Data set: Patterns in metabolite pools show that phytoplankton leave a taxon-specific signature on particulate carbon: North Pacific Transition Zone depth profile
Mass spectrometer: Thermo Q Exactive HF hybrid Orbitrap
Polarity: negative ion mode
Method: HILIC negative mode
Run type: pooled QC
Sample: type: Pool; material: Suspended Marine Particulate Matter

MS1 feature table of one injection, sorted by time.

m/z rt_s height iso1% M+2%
60.974 829 1.8e5 - -
88.003 830 1.1e5 - -
214.833 832 4.1e5 - -
61.002 832 3.4e5 - -
184.007 832 9.7e4 - -
205.867 832 7.6e4 - -
61.028 833 2.4e5 - -
103.003 833 2.0e5 - -
103.988 833 1.5e5 - -
350.868 834 4.2e5 - -
255.233 834 4.1e5 - -
61.036 834 2.7e5 - -
191.975 834 2.5e5 - -
156.000 834 1.7e5 - -
85.028 834 9.6e4 - -
118.903 838 9.7e4 - -
82.029 839 1.5e5 - -
131.035 839 1.3e5 - -
95.024 839 1.2e5 - -
123.055 839 1.2e5 - -
93.034 840 2.2e5 - -
82.040 840 1.4e5 - -
206.952 840 1.2e5 - -
171.138 840 1.1e5 - -
138.019 840 1.0e5 - -
311.399 840 9.0e4 - -
145.051 841 4.2e5 - -
92.024 841 2.1e5 - -
163.062 841 1.9e5 - -
81.045 841 1.9e5 - -
121.051 841 1.6e5 - -
136.051 841 1.5e5 - -
171.067 841 1.4e5 - -
124.051 841 1.1e5 - -
61.027 842 3.5e5 - -
60.974 843 2.1e5 - -
213.073 843 1.1e5 - -
94.956 844 1.1e5 - -
101.060 846 2.6e5 - -
85.028 846 1.1e5 - -
225.796 846 7.8e4 - -
101.035 847 1.3e5 - -
116.906 847 1.2e5 - -
112.985 847 1.1e5 - -
89.023 848 1.8e5 - -
82.040 848 1.3e5 - -
105.045 848 1.3e5 - -
91.039 848 9.4e4 - -
120.056 849 2.2e5 - -
61.009 849 2.0e5 - -
148.051 849 1.1e5 - -
142.916 850 9.0e4 - -
221.801 851 1.2e5 - -
61.002 852 4.1e5 - -
61.004 852 2.4e5 - -
213.074 852 1.1e5 - -
158.008 853 1.7e5 - -
107.933 853 8.0e4 - -
60.974 853 2.0e5 - -
134.960 853 1.1e5 - -
60.973 856 1.9e5 - -
112.998 856 1.4e5 - -
97.040 857 8.7e4 - -
156.000 859 1.2e5 - -
206.952 860 1.3e5 - -
140.965 861 2.2e5 - -
226.054 863 1.2e5 - -
148.961 864 3.8e5 - -
156.000 866 1.7e5 - -
367.037 866 1.6e5 - -
82.029 867 4.5e5 - -
148.051 867 4.3e5 - -
65.013 867 3.9e5 - -
134.035 867 3.7e5 - -
131.036 867 3.6e5 - -
120.056 867 3.6e5 - -
150.067 867 3.4e5 - -
163.062 867 3.4e5 - -
159.067 867 3.0e5 - -
81.045 867 2.9e5 - -
122.035 867 2.8e5 - -
105.045 867 2.8e5 - -
123.055 867 2.8e5 - -
82.040 867 2.7e5 - -
98.024 867 2.6e5 - -
99.019 867 2.3e5 - -
138.066 867 2.3e5 - -
86.024 867 2.3e5 - -
111.055 867 2.1e5 - -
110.035 867 2.0e5 - -
118.040 867 1.9e5 - -
135.944 869 3.6e5 - -
60.957 869 2.4e5 - -
157.015 870 2.5e5 - -
105.935 873 2.1e5 - -
73.028 875 2.8e5 - -
198.927 878 3.8e5 - -
91.021 878 3.1e5 - -
97.030 879 4.4e5 - -
97.047 879 3.8e5 - -
